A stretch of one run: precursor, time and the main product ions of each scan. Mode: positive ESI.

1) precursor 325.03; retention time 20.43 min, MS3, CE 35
mass	Int.
307.1505	94
306.2071	12
297.3497	8
295.0508	13
289.2355	29
281.4196	24
279.2447	33
277.2243	100
271.0505	37
265.2391	16
261.0296	6
243.1766	9
236.9415	35
235.2548	13
198.3129	49
190.2305	40
161.2097	25
152.0721	18

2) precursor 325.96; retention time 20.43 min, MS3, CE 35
mass	Int.
307.2706	56
289.8396	100
271.7258	51
261.3180	41
254.0031	25
244.1944	29
230.0543	7
192.7016	21
185.2307	13
164.1891	9

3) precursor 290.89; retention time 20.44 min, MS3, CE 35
mass	Int.
273.0687	99
263.1868	27
255.1122	16
243.2618	100
213.1012	67
134.1143	15

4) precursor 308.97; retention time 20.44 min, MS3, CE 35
mass	Int.
290.6904	100
281.3773	9
280.7665	32
279.0152	12
273.1735	88
263.1295	13
262.0884	11
251.1263	9
249.3484	33
248.6569	25
215.0921	13
202.9178	52
200.9703	20
199.2986	38

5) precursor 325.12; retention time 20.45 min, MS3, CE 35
mass	Int.
309.9254	12
289.0779	100
271.0707	78
259.0340	21
216.8035	5
192.5221	4
180.7866	3
163.1340	4

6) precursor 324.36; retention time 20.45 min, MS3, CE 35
mass	Int.
306.1529	38
289.0721	10
278.3311	14
276.6043	8
275.9616	100
262.1459	18
252.2835	12
236.9409	15
208.2159	8
206.4967	7
190.0852	32
186.0881	14
164.2469	18
162.9902	5
162.0900	6
160.8478	10
112.2093	12

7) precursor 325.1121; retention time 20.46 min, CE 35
mass	Int.
309.1151	43
299.2183	7
290.8833	100
288.9634	7
281.3199	4
273.1244	22
271.3087	10
267.2504	4
253.2375	4
250.8661	13
236.7923	19
235.0957	7
233.1680	4
230.8741	3
229.2371	8
228.0911	3
226.9422	4
215.0280	6
165.0375	6
162.9380	5
153.1744	4
146.8789	3
128.1680	4

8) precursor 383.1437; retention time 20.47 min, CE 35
mass	Int.
367.0183	4
366.1599	100
365.1786	22
348.1615	23
347.1154	9
338.3243	5
330.3055	5
329.1332	4
324.8901	34
312.0670	3
300.1926	13
299.1763	13
264.0979	46
263.0562	30
246.1976	6
227.2431	3
222.1071	18
221.0816	25
218.0535	3
204.1873	6
203.2179	6
176.2122	4
174.9447	8

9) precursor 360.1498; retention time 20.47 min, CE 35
mass	Int.
342.8754	6
342.0787	38
332.2472	5
325.0332	100
324.3449	25
288.8858	8
180.0008	7
162.8564	5

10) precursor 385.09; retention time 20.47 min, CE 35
mass	Int.
376.3112	4
367.2150	73
366.2735	100
349.1678	43
348.2836	36
339.0970	4
338.1245	6
336.9983	6
331.0294	3
330.2224	4
324.9639	51
307.1325	4
300.2297	17
295.0084	80
294.2864	5
276.9577	38
265.0894	10
264.0761	39
263.1001	13
259.0426	7
246.1609	7
244.9450	4
223.1526	8
222.1167	17
221.1868	17
204.1513	4

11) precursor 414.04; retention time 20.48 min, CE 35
mass	Int.
396.1812	9
395.4667	15
324.0974	100
294.0886	8
282.2330	3
236.0730	5

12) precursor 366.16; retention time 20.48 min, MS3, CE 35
mass	Int.
349.0897	60
348.3503	48
338.4311	3
331.3311	4
330.1380	9
318.0042	12
300.0830	18
299.1655	5
295.9749	4
288.1548	5
245.2318	4
222.1658	4
204.0554	100
203.0908	88
157.9960	6
157.1062	4

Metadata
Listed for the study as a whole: food metagenome, blank sample
Mass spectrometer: LTQ-FT (Thermo Fisher Scientific)
Run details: organism: food metagenome; food: Honey
Data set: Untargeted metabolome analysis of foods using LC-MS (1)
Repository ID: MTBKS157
